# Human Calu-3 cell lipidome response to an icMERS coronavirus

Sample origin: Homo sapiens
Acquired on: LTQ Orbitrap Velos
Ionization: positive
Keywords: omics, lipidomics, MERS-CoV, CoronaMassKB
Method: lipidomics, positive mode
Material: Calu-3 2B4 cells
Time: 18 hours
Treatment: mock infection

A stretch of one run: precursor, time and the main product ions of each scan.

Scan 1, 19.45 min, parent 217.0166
m=111.1132;h=15,m=133.1566;h=12,m=155.0272;h=61,m=157.0130;h=100,m=158.0553;h=16,m=161.1440;h=24,m=173.0940;h=73,m=175.1445;h=21,m=176.0211;h=28,m=199.1447;h=57

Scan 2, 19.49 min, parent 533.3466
m=392.3363;h=45,m=451.2162;h=25,m=473.3893;h=42,m=475.4592;h=36,m=487.1459;h=31,m=488.3694;h=23,m=514.8559;h=56,m=515.5046;h=100,m=516.4869;h=29,m=524.8946;h=48

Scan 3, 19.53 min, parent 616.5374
m=140.0310;h=4,m=461.5038;h=10,m=462.4883;h=5,m=475.5017;h=7,m=476.5017;h=24,m=477.4777;h=15,m=502.4923;h=28,m=503.4923;h=100,m=504.4880;h=52

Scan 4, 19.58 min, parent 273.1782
m=134.9644;h=36,m=149.0943;h=19,m=163.1286;h=29,m=189.1756;h=37,m=203.0979;h=25,m=215.1769;h=14,m=217.2041;h=54,m=227.2179;h=15,m=231.1809;h=22,m=255.1917;h=100

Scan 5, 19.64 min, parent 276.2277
m=148.9295;h=11,m=149.9501;h=14,m=216.0198;h=10,m=218.1201;h=22,m=220.1498;h=18,m=234.0844;h=30,m=241.2551;h=44,m=248.2329;h=12,m=258.2399;h=72,m=259.2426;h=100

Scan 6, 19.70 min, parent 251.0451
m=123.0283;h=20,m=135.0370;h=11,m=149.1563;h=10,m=167.1194;h=12,m=175.0046;h=11,m=191.1526;h=11,m=209.0439;h=9,m=215.2242;h=9,m=232.2835;h=9,m=233.1117;h=100

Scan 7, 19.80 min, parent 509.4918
m=155.0105;h=36,m=163.0438;h=32,m=184.0727;h=100,m=220.2132;h=30,m=239.0143;h=32,m=255.7194;h=31,m=301.0108;h=29,m=342.0835;h=29,m=453.2192;h=32,m=465.0058;h=31

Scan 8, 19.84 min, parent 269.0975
m=109.1304;h=12,m=111.0508;h=9,m=123.1071;h=16,m=125.0049;h=9,m=137.0345;h=13,m=149.0855;h=17,m=193.1933;h=10,m=233.1812;h=78,m=251.1899;h=100,m=252.1613;h=20

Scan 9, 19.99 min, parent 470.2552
m=216.9851;h=100,m=276.2596;h=10,m=410.3130;h=7,m=412.4004;h=4,m=451.4841;h=5,m=452.4166;h=24,m=453.3593;h=16,m=461.8800;h=3

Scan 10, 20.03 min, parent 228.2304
m=102.1158;h=40,m=116.1338;h=15,m=128.0893;h=35,m=130.0653;h=19,m=168.0526;h=30,m=169.1603;h=19,m=186.1447;h=18,m=193.1961;h=27,m=210.1396;h=100,m=211.1152;h=63

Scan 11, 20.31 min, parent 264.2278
m=123.0892;h=26,m=134.9408;h=69,m=149.1064;h=43,m=175.1705;h=76,m=176.0739;h=21,m=189.1199;h=25,m=194.1327;h=17,m=208.2101;h=19,m=245.1874;h=100,m=246.1778;h=96

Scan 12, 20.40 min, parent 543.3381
m=195.1021;h=16,m=233.0844;h=16,m=315.0179;h=19,m=458.1863;h=25,m=483.3720;h=46,m=485.3365;h=31,m=487.2149;h=96,m=525.3183;h=100,m=526.3051;h=58,m=532.2567;h=15

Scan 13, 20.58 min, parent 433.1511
m=215.1148;h=12,m=223.0211;h=8,m=244.9754;h=9,m=271.1909;h=13,m=279.0750;h=31,m=321.0381;h=29,m=335.1924;h=93,m=377.1042;h=100,m=415.3773;h=4,m=416.3860;h=4

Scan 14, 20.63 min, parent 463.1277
m=192.9848;h=10,m=296.9189;h=11,m=305.1599;h=9,m=403.2870;h=28,m=405.3789;h=26,m=420.4330;h=11,m=427.4676;h=12,m=444.4590;h=34,m=445.3757;h=100,m=446.1459;h=16

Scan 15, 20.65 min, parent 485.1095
m=91.0535;h=12,m=105.0692;h=3,m=133.1006;h=100,m=147.0798;h=3,m=485.1103;h=37

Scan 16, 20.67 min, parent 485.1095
m=132.9846;h=100,m=146.9637;h=11,m=168.9901;h=17,m=242.1793;h=31,m=243.1815;h=35,m=244.1596;h=7,m=333.1318;h=18,m=351.1689;h=36,m=466.4375;h=8,m=467.3526;h=17

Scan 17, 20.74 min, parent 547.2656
m=220.9563;h=12,m=462.3085;h=7,m=484.3725;h=10,m=487.3770;h=11,m=489.2563;h=26,m=490.3064;h=20,m=491.2758;h=100,m=528.5227;h=8,m=529.5015;h=78,m=530.4999;h=41

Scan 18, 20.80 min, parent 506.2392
m=128.9529;h=34,m=146.0161;h=19,m=180.0273;h=21,m=192.8849;h=18,m=219.2419;h=19,m=264.9915;h=19,m=365.3035;h=100,m=409.0486;h=22

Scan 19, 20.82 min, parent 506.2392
m=365.3285;h=11,m=433.2878;h=4,m=446.3530;h=10,m=447.3752;h=4,m=450.5289;h=3,m=487.7429;h=10,m=489.2802;h=100

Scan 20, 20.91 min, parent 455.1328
m=373.1435;h=8,m=375.1960;h=15,m=395.2333;h=17,m=396.3838;h=10,m=399.2316;h=17,m=436.4859;h=22,m=437.3571;h=100,m=438.3837;h=12,m=446.7297;h=70,m=447.5176;h=10

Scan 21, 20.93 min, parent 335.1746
m=205.2630;h=10,m=215.1299;h=8,m=223.0626;h=29,m=237.2009;h=9,m=243.2542;h=45,m=271.3123;h=25,m=277.1786;h=9,m=279.1236;h=100,m=291.3549;h=7,m=317.3051;h=81

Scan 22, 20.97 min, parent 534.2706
m=433.1415;h=100,m=478.2221;h=20,m=489.1152;h=10,m=516.5597;h=3

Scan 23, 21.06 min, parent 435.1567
m=124.9994;h=47,m=147.1164;h=16,m=148.1198;h=16,m=184.0727;h=48,m=244.9968;h=41,m=246.0002;h=19,m=322.0315;h=15,m=378.0932;h=29,m=379.0952;h=13,m=435.1578;h=100

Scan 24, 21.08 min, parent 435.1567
m=280.1200;h=29,m=281.1416;h=18,m=322.0869;h=23,m=323.0301;h=24,m=335.2563;h=21,m=337.2283;h=55,m=377.2093;h=22,m=378.1545;h=86,m=379.1458;h=100,m=417.4162;h=40

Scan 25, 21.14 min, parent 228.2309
m=88.0527;h=35,m=102.0327;h=21,m=116.1077;h=16,m=128.1129;h=47,m=170.1621;h=24,m=172.0417;h=16,m=175.1658;h=23,m=186.1453;h=19,m=210.1385;h=96,m=211.1848;h=100

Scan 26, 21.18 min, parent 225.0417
m=123.1177;h=6,m=165.0104;h=7,m=179.1917;h=13,m=183.1027;h=7,m=189.1839;h=13,m=206.1833;h=6,m=207.0905;h=89,m=208.1711;h=13,m=208.9757;h=100,m=211.0021;h=8

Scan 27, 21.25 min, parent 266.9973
m=109.0495;h=8,m=111.0354;h=8,m=122.9871;h=9,m=151.1638;h=8,m=169.0769;h=11,m=207.1217;h=8,m=231.1878;h=27,m=248.1943;h=17,m=249.1672;h=100,m=250.2034;h=19

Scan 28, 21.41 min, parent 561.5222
m=245.2819;h=6,m=246.2094;h=8,m=263.2509;h=8,m=264.2457;h=17,m=265.2470;h=7,m=280.2817;h=52,m=281.2675;h=100,m=282.2638;h=56,m=501.3673;h=4,m=543.4612;h=6

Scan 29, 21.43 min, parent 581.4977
m=183.9474;h=33,m=302.2392;h=18,m=497.0616;h=19,m=500.2708;h=17,m=521.4177;h=42,m=523.4281;h=27,m=563.4484;h=95,m=564.4089;h=100,m=565.3249;h=24,m=573.7744;h=16

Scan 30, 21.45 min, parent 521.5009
m=242.2164;h=16,m=245.2550;h=6,m=263.1807;h=17,m=280.2362;h=100,m=461.3586;h=7,m=503.4134;h=12,m=504.4435;h=8

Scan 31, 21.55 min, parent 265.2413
m=95.0616;h=11,m=109.0310;h=11,m=110.0517;h=10,m=124.0602;h=11,m=149.1055;h=10,m=150.0954;h=12,m=151.0717;h=10,m=164.1240;h=13,m=246.2530;h=96,m=247.2354;h=100

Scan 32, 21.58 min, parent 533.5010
m=254.2188;h=87,m=263.3193;h=21,m=280.3325;h=100,m=429.3207;h=18,m=459.4169;h=17,m=473.3846;h=32,m=475.4479;h=29,m=515.4914;h=82,m=516.5247;h=59,m=525.1698;h=40

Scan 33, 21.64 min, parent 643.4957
m=378.2547;h=4,m=445.3619;h=12,m=475.3423;h=4,m=531.4016;h=100,m=557.4826;h=12

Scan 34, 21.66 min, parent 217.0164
m=118.9780;h=36,m=133.0242;h=98,m=147.0158;h=100,m=155.0530;h=12,m=157.0283;h=22,m=161.0554;h=47,m=173.0330;h=13,m=175.1171;h=41,m=189.0905;h=10,m=199.0808;h=27

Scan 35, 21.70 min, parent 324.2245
m=226.2243;h=17,m=240.2570;h=13,m=265.2315;h=19,m=266.2707;h=17,m=268.3370;h=20,m=282.3170;h=45,m=296.3032;h=27,m=305.3762;h=29,m=306.2856;h=100,m=307.3093;h=33

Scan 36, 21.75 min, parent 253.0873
m=109.1174;h=11,m=137.0024;h=14,m=151.0732;h=22,m=192.9900;h=42,m=194.9956;h=63,m=196.1757;h=20,m=210.9880;h=59,m=217.1770;h=19,m=235.1579;h=100,m=236.1600;h=13

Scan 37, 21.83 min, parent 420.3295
m=171.0945;h=55,m=266.2802;h=44,m=403.2683;h=100,m=420.3343;h=9

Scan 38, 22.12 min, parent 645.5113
m=154.1222;h=13,m=443.3343;h=4,m=475.3970;h=20,m=490.3808;h=3,m=533.3864;h=9,m=542.4518;h=8,m=555.4592;h=88,m=584.5176;h=7,m=628.5120;h=20,m=645.5110;h=100

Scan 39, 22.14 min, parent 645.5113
m=475.4230;h=13,m=490.4649;h=6,m=532.4888;h=8,m=533.4094;h=25,m=555.4871;h=43,m=584.7037;h=6,m=627.7294;h=10,m=628.5560;h=100

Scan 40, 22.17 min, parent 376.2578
m=292.1091;h=11,m=293.3446;h=32,m=302.3074;h=18,m=318.2539;h=13,m=320.2443;h=14,m=321.1931;h=14,m=348.2655;h=17,m=358.3524;h=100,m=359.3032;h=43,m=360.2047;h=17

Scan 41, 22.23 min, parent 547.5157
m=245.1777;h=6,m=263.1949;h=14,m=268.2298;h=39,m=280.1908;h=100,m=529.4652;h=3,m=530.3525;h=3

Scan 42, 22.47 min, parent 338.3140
m=95.0849;h=72,m=97.0998;h=57,m=109.1004;h=56,m=128.9532;h=82,m=296.2931;h=71,m=296.3302;h=100,m=303.3020;h=75,m=310.3109;h=57,m=320.2937;h=69,m=321.3147;h=62

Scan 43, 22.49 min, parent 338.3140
m=123.1632;h=8,m=254.1616;h=23,m=264.2697;h=9,m=278.2280;h=23,m=279.1742;h=8,m=282.3529;h=29,m=296.3409;h=19,m=303.2988;h=40,m=320.3145;h=100,m=321.3698;h=86

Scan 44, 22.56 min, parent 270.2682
m=233.1971;h=7,m=234.2126;h=7,m=235.2284;h=51,m=252.2361;h=13,m=253.2396;h=100

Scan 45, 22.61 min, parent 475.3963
m=209.1184;h=5,m=321.2628;h=27,m=322.2167;h=3,m=363.2650;h=100,m=364.2445;h=9,m=403.3203;h=9,m=419.2349;h=5,m=457.3452;h=4,m=460.3628;h=23,m=475.3984;h=78

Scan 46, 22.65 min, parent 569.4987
m=441.4657;h=17,m=465.2993;h=38,m=483.2303;h=48,m=509.3900;h=39,m=511.2802;h=28,m=512.3438;h=18,m=551.4929;h=100,m=552.4355;h=46,m=553.4824;h=25,m=560.4954;h=22

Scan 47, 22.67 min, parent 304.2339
m=173.0957;h=1,m=174.0990;h=1,m=177.0911;h=1,m=201.1269;h=15,m=202.1303;h=16,m=219.1377;h=1,m=220.1405;h=1,m=287.2338;h=1,m=304.2337;h=100

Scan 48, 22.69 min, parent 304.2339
m=177.1189;h=4,m=189.1468;h=6,m=201.0296;h=74,m=202.0364;h=64,m=203.1876;h=9,m=219.0320;h=7,m=220.0748;h=9,m=269.2057;h=21,m=286.2070;h=25,m=287.1825;h=100

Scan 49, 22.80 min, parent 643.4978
m=378.2950;h=24,m=445.3436;h=16,m=475.3578;h=21,m=490.4348;h=38,m=501.3908;h=11,m=531.4138;h=100,m=556.7716;h=6,m=557.5105;h=85,m=587.4813;h=23,m=613.5306;h=34

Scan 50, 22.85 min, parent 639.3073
m=337.0227;h=4,m=338.0264;h=5,m=393.0856;h=6,m=394.0885;h=11,m=395.0901;h=9,m=526.1816;h=16,m=527.1842;h=37,m=582.2442;h=23,m=583.2466;h=100,m=639.3102;h=11

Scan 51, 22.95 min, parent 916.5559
m=337.0229;h=15,m=393.0851;h=26,m=469.1160;h=8,m=525.1780;h=52,m=581.2411;h=100,m=637.3039;h=8

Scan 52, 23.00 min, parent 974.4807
m=336.0750;h=15,m=637.4492;h=100,m=648.3444;h=10,m=654.5589;h=35,m=656.5805;h=32,m=659.5275;h=28,m=790.4869;h=16,m=796.9272;h=23,m=825.6336;h=9,m=956.9460;h=11

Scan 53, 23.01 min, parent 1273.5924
m=198.1975;h=3,m=346.3466;h=3,m=393.0854;h=9,m=469.0897;h=7,m=525.1768;h=23,m=565.8687;h=4,m=581.2412;h=100,m=637.3040;h=29,m=1036.3816;h=4,m=1175.3550;h=3

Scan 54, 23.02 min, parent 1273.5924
m=525.2581;h=14,m=581.3417;h=38,m=637.3694;h=100

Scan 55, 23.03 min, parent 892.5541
m=256.2627;h=14,m=393.0850;h=6,m=525.1778;h=22,m=581.2408;h=100,m=637.3029;h=32

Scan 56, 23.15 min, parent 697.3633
m=525.1768;h=15,m=581.2402;h=100,m=637.3020;h=70,m=659.2847;h=16

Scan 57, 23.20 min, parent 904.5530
m=393.0850;h=7,m=525.1776;h=25,m=581.2404;h=100,m=637.3020;h=27,m=844.2650;h=3

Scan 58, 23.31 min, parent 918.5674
m=280.2515;h=6,m=281.2360;h=6,m=582.3279;h=4,m=637.4230;h=42,m=638.4216;h=88,m=639.3953;h=100

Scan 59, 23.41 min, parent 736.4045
m=100.1114;h=100,m=184.0723;h=4

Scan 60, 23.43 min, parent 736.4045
m=184.1451;h=41,m=184.9786;h=22,m=551.5888;h=20,m=637.4327;h=100,m=647.3245;h=19,m=673.3514;h=31,m=695.0257;h=26,m=717.9988;h=30,m=718.7049;h=66,m=719.6252;h=46

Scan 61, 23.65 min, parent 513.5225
m=128.9531;h=8,m=164.9211;h=5,m=175.1770;h=4,m=234.2850;h=4,m=256.2624;h=57,m=257.2659;h=100,m=258.2693;h=51,m=291.0676;h=4,m=306.8878;h=4,m=312.9000;h=4

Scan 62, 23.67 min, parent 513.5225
m=256.2284;h=53,m=257.2290;h=100,m=258.2333;h=56,m=495.3405;h=4,m=496.3840;h=3

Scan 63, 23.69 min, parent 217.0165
m=133.0819;h=12,m=147.1073;h=13,m=155.1090;h=30,m=157.0737;h=100,m=161.1147;h=13,m=172.9942;h=41,m=175.1037;h=20,m=175.9351;h=21,m=189.1338;h=13,m=199.0943;h=66

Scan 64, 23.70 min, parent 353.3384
m=95.0849;h=40,m=97.1006;h=48,m=109.1007;h=100,m=111.1163;h=60,m=123.1164;h=81,m=137.1321;h=55,m=149.1321;h=32,m=151.1477;h=78,m=165.1633;h=25,m=191.1789;h=48

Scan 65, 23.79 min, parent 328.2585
m=267.2255;h=100,m=268.2901;h=18,m=269.2016;h=6,m=282.3087;h=15,m=286.2098;h=5,m=292.2340;h=5,m=299.3556;h=9,m=300.2823;h=14,m=310.2425;h=71,m=311.2239;h=18

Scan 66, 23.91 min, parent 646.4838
m=475.4835;h=12,m=492.4252;h=10,m=518.5848;h=5,m=534.4567;h=100,m=535.4694;h=3,m=541.5275;h=13,m=574.4742;h=5,m=599.5688;h=22,m=631.5705;h=24

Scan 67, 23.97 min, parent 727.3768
m=472.2681;h=3,m=629.3868;h=5,m=642.3116;h=7,m=667.5764;h=4,m=669.3427;h=100,m=671.4725;h=5,m=683.3895;h=6,m=701.2171;h=3,m=709.5020;h=17,m=710.3715;h=4

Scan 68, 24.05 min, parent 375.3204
m=165.1170;h=7,m=253.1257;h=24,m=293.1395;h=30,m=302.3135;h=20,m=319.1092;h=29,m=329.2343;h=11,m=339.2936;h=11,m=347.2503;h=7,m=357.2857;h=100,m=358.3170;h=28

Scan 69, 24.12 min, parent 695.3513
m=526.4609;h=27,m=581.6163;h=27,m=597.6020;h=31,m=610.3097;h=37,m=611.2896;h=36,m=635.4974;h=56,m=636.7250;h=35,m=637.6298;h=23,m=677.6320;h=100,m=678.4038;h=62

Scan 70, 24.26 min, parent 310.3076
m=184.1678;h=17,m=198.0833;h=26,m=212.1609;h=33,m=226.1237;h=24,m=240.1652;h=32,m=254.2256;h=30,m=268.2185;h=15,m=280.3090;h=44,m=292.2324;h=100,m=293.2712;h=53

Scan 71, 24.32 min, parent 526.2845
m=167.9792;h=22,m=184.0728;h=4,m=465.2336;h=100,m=470.1195;h=5,m=483.2444;h=5,m=526.2858;h=71

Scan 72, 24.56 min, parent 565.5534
m=282.2935;h=51,m=283.2656;h=100,m=284.2710;h=50

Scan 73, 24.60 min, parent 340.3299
m=171.9945;h=8,m=185.9099;h=8,m=267.2223;h=100,m=280.2574;h=26,m=284.2284;h=8,m=298.2942;h=37,m=305.3545;h=7,m=312.3012;h=80,m=322.2896;h=68,m=323.2007;h=20

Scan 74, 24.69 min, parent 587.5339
m=208.0878;h=74,m=304.9384;h=94,m=328.3076;h=78,m=362.2103;h=79,m=370.1732;h=100

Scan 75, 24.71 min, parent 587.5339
m=370.2991;h=26,m=446.2602;h=25,m=447.3590;h=53,m=499.4156;h=29,m=527.3799;h=20,m=529.5032;h=43,m=541.2615;h=21,m=552.2892;h=26,m=569.3821;h=100,m=570.4652;h=76

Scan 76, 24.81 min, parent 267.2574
m=95.0760;h=7,m=97.0571;h=8,m=109.0310;h=5,m=111.0436;h=5,m=136.0682;h=6,m=150.0724;h=7,m=152.1019;h=6,m=164.1000;h=6,m=248.2543;h=100,m=249.2381;h=23

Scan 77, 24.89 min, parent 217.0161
m=129.1728;h=8,m=133.1564;h=7,m=155.0782;h=67,m=157.0172;h=100,m=157.9358;h=10,m=161.1073;h=21,m=172.9979;h=81,m=175.0097;h=29,m=189.1381;h=16,m=198.9406;h=83

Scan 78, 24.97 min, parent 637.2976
m=184.0727;h=4,m=356.2014;h=6,m=393.0848;h=6,m=525.1774;h=25,m=581.2406;h=100,m=637.3023;h=27

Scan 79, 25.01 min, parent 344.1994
m=217.1281;h=43,m=218.1568;h=42,m=245.2740;h=17,m=246.1507;h=16,m=280.3143;h=60,m=283.3174;h=21,m=286.3401;h=18,m=326.3901;h=100,m=327.2600;h=42,m=342.2932;h=25

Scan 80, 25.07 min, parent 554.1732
m=369.3634;h=20,m=371.1979;h=11,m=413.0117;h=4,m=449.3748;h=9,m=493.5005;h=5,m=494.5058;h=5,m=519.3373;h=5,m=535.5367;h=18,m=536.4387;h=98,m=537.4757;h=100

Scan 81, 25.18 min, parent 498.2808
m=216.9722;h=100,m=304.3151;h=7,m=326.3219;h=4,m=412.8548;h=3,m=438.3162;h=4,m=442.3114;h=8,m=462.4013;h=4,m=479.4974;h=4,m=480.3923;h=29,m=481.3492;h=15

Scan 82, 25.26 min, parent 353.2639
m=109.0930;h=23,m=123.0680;h=32,m=151.1007;h=64,m=165.1023;h=28,m=191.1501;h=28,m=193.1707;h=32,m=293.1927;h=24,m=309.3602;h=22,m=317.3279;h=51,m=335.3399;h=100

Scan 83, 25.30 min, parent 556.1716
m=313.1944;h=9,m=470.9810;h=11,m=496.5534;h=7,m=497.4836;h=7,m=513.4633;h=12,m=537.5938;h=25,m=538.5612;h=100,m=539.4948;h=71,m=547.3909;h=9,m=548.0838;h=16

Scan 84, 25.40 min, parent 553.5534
m=270.2866;h=30,m=271.2741;h=59,m=272.2791;h=28,m=282.2508;h=47,m=283.2742;h=100,m=284.2837;h=52,m=493.3741;h=4,m=535.5728;h=10,m=536.5980;h=4,m=553.5491;h=9

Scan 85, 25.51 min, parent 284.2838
m=248.2937;h=59,m=249.2431;h=5,m=266.3024;h=100,m=267.2841;h=10

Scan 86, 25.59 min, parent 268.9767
m=123.1060;h=5,m=128.1255;h=4,m=137.1091;h=8,m=163.1661;h=4,m=209.0822;h=5,m=233.2335;h=45,m=234.2251;h=11,m=250.2531;h=6,m=251.2391;h=100,m=252.2845;h=17

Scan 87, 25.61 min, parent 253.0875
m=59.0119;h=22,m=176.9758;h=6,m=192.9868;h=23,m=195.0304;h=57,m=196.2146;h=11,m=207.1407;h=8,m=211.0234;h=50,m=217.2667;h=12,m=235.1690;h=100,m=236.2575;h=14

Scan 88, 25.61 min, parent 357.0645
m=266.9985;h=21,m=267.9985;h=20,m=268.9953;h=64,m=270.9710;h=3,m=285.0091;h=19,m=286.0095;h=25,m=287.0062;h=62,m=320.2244;h=7,m=338.3770;h=6,m=357.0668;h=100

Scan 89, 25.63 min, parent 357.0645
m=209.1642;h=9,m=267.0745;h=25,m=268.1353;h=27,m=269.0433;h=100,m=283.2403;h=52,m=285.1542;h=12,m=287.0545;h=23,m=297.2560;h=10,m=301.3215;h=8,m=340.3470;h=10

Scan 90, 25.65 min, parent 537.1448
m=256.2929;h=19,m=282.2429;h=65,m=405.4171;h=23,m=449.5069;h=15,m=463.4006;h=23,m=477.4499;h=46,m=479.1573;h=43,m=518.5090;h=26,m=519.5215;h=100,m=520.2421;h=83

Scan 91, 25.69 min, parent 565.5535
m=266.2282;h=4,m=282.2714;h=49,m=283.2611;h=100,m=284.2535;h=52

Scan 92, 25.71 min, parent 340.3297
m=172.0098;h=5,m=266.2896;h=8,m=267.2852;h=6,m=270.1821;h=5,m=280.1627;h=6,m=298.3501;h=6,m=309.3032;h=28,m=312.3640;h=14,m=322.2517;h=100,m=323.3454;h=16

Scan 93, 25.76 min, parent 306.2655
m=83.0780;h=18,m=134.9961;h=34,m=136.0315;h=23,m=151.0667;h=26,m=165.1543;h=26,m=166.1186;h=22,m=175.0698;h=75,m=176.0805;h=100,m=288.2028;h=86,m=289.2146;h=53

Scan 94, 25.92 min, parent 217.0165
m=110.9800;h=12,m=128.9257;h=12,m=147.1551;h=12,m=154.9517;h=77,m=157.0574;h=85,m=158.0558;h=13,m=173.0410;h=55,m=175.0761;h=17,m=175.9597;h=11,m=199.1130;h=100

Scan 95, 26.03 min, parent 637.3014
m=184.0727;h=6,m=337.0228;h=11,m=393.0851;h=24,m=469.1154;h=8,m=525.1778;h=48,m=581.2404;h=100,m=637.2982;h=8

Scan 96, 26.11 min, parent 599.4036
m=128.9526;h=5,m=219.1736;h=89,m=220.1771;h=100,m=221.1802;h=38

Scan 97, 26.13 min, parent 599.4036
m=219.1665;h=96,m=220.1552;h=100,m=221.1394;h=45,m=525.3514;h=4,m=526.3945;h=9,m=580.8591;h=4,m=581.7891;h=20,m=582.5733;h=26,m=591.1091;h=5

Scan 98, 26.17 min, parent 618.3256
m=128.9529;h=100,m=192.0467;h=33,m=211.2560;h=39,m=336.2520;h=63,m=351.2716;h=51,m=464.3998;h=31,m=474.3064;h=51,m=531.0241;h=31,m=542.4553;h=41,m=614.2986;h=33

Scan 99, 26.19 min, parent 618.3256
m=351.3906;h=19,m=409.0351;h=21,m=506.4873;h=86,m=533.4896;h=81,m=558.4233;h=40,m=560.6476;h=51,m=583.6008;h=26,m=599.9318;h=25,m=600.5965;h=100,m=601.5159;h=26

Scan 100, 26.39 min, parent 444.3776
m=176.8559;h=13,m=311.2556;h=100,m=325.3990;h=7,m=347.3086;h=5,m=365.2726;h=4,m=384.2886;h=6,m=385.1938;h=3,m=386.2331;h=4,m=426.3091;h=22,m=427.3647;h=18

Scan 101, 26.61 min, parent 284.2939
m=143.1041;h=3,m=247.2920;h=6,m=248.2587;h=18,m=249.2479;h=53,m=266.2697;h=45,m=267.2274;h=100

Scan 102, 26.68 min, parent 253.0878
m=59.0608;h=28,m=138.0090;h=12,m=177.0947;h=10,m=193.0087;h=50,m=194.9623;h=54,m=196.0811;h=22,m=211.0295;h=57,m=217.0912;h=13,m=235.1223;h=100,m=236.2130;h=16

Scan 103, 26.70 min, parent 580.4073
m=353.2292;h=7,m=496.4264;h=100,m=497.4273;h=15,m=524.5065;h=12,m=525.2775;h=33,m=562.4756;h=11

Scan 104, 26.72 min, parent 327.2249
m=243.1854;h=4,m=251.0947;h=19,m=253.2339;h=3,m=267.1747;h=10,m=281.3511;h=4,m=309.3482;h=100,m=310.2712;h=3

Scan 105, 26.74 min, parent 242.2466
m=182.1107;h=25,m=183.0778;h=18,m=184.0756;h=12,m=196.1308;h=9,m=197.0405;h=10,m=201.1086;h=7,m=206.1966;h=23,m=207.1088;h=10,m=224.1038;h=82,m=225.1010;h=100

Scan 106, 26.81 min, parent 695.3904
m=353.1870;h=16,m=525.2128;h=5,m=581.2767;h=34,m=637.3389;h=100,m=695.3929;h=11

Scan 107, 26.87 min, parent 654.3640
m=511.3970;h=4,m=569.3076;h=8,m=578.6478;h=4,m=594.5802;h=9,m=619.5642;h=4,m=636.5184;h=16,m=637.4354;h=100

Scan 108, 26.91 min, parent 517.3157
m=321.2822;h=13,m=323.2470;h=38,m=377.3292;h=10,m=447.9672;h=13,m=457.1712;h=32,m=459.4256;h=18,m=461.2947;h=10,m=482.5173;h=10,m=499.3595;h=100,m=500.2998;h=22

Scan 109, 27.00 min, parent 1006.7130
m=277.2049;h=100,m=291.1360;h=85,m=295.2251;h=98,m=351.2460;h=59,m=535.4543;h=34,m=627.5296;h=46,m=641.6214;h=81,m=645.6586;h=43,m=659.6050;h=57,m=989.8530;h=50

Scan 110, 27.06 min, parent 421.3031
m=153.1706;h=5,m=154.9794;h=8,m=347.3677;h=8,m=361.3655;h=22,m=363.4326;h=6,m=376.3262;h=9,m=385.3749;h=11,m=389.3915;h=6,m=403.4097;h=100,m=404.3711;h=13

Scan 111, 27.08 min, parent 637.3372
m=165.0308;h=13,m=241.0620;h=7,m=297.1241;h=11,m=353.1866;h=96,m=525.2191;h=24,m=581.2806;h=97,m=637.3401;h=100

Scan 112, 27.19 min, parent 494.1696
m=338.4097;h=11,m=339.4129;h=18,m=409.2055;h=9,m=434.3754;h=7,m=436.2657;h=8,m=448.4779;h=7,m=459.5316;h=7,m=475.3900;h=68,m=476.4528;h=100,m=477.3018;h=10

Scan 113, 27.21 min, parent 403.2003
m=174.1762;h=8,m=269.2506;h=12,m=283.2773;h=14,m=284.3406;h=6,m=291.1165;h=7,m=343.2608;h=4,m=347.1443;h=100,m=348.1538;h=6,m=384.4702;h=8,m=385.3524;h=29

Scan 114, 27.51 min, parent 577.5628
m=265.2254;h=10,m=282.1990;h=86,m=296.2442;h=100,m=517.4767;h=10,m=518.4362;h=6,m=519.4733;h=5,m=559.3809;h=23,m=560.3835;h=11,m=561.4406;h=6,m=569.2768;h=10

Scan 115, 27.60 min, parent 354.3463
m=103.0282;h=96,m=175.0141;h=56,m=291.3582;h=8,m=294.3606;h=6,m=308.3138;h=5,m=312.3546;h=8,m=318.3319;h=7,m=319.3322;h=16,m=336.3633;h=100,m=337.2925;h=44

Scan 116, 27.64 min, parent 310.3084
m=170.1659;h=26,m=184.1550;h=22,m=226.2357;h=23,m=240.2442;h=21,m=247.1872;h=49,m=265.2902;h=28,m=275.2486;h=33,m=292.2194;h=100,m=293.2204;h=98,m=310.3120;h=92

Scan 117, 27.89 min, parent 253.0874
m=151.1257;h=15,m=153.0575;h=8,m=168.9424;h=9,m=193.0170;h=59,m=195.0158;h=64,m=196.1332;h=25,m=207.2148;h=19,m=210.9619;h=77,m=235.1146;h=100,m=236.1619;h=12

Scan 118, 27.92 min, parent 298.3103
m=116.1021;h=4,m=165.1814;h=3,m=239.1448;h=4,m=242.2526;h=5,m=256.2461;h=4,m=261.2710;h=5,m=263.2712;h=50,m=280.2275;h=29,m=281.2621;h=100,m=282.1009;h=4
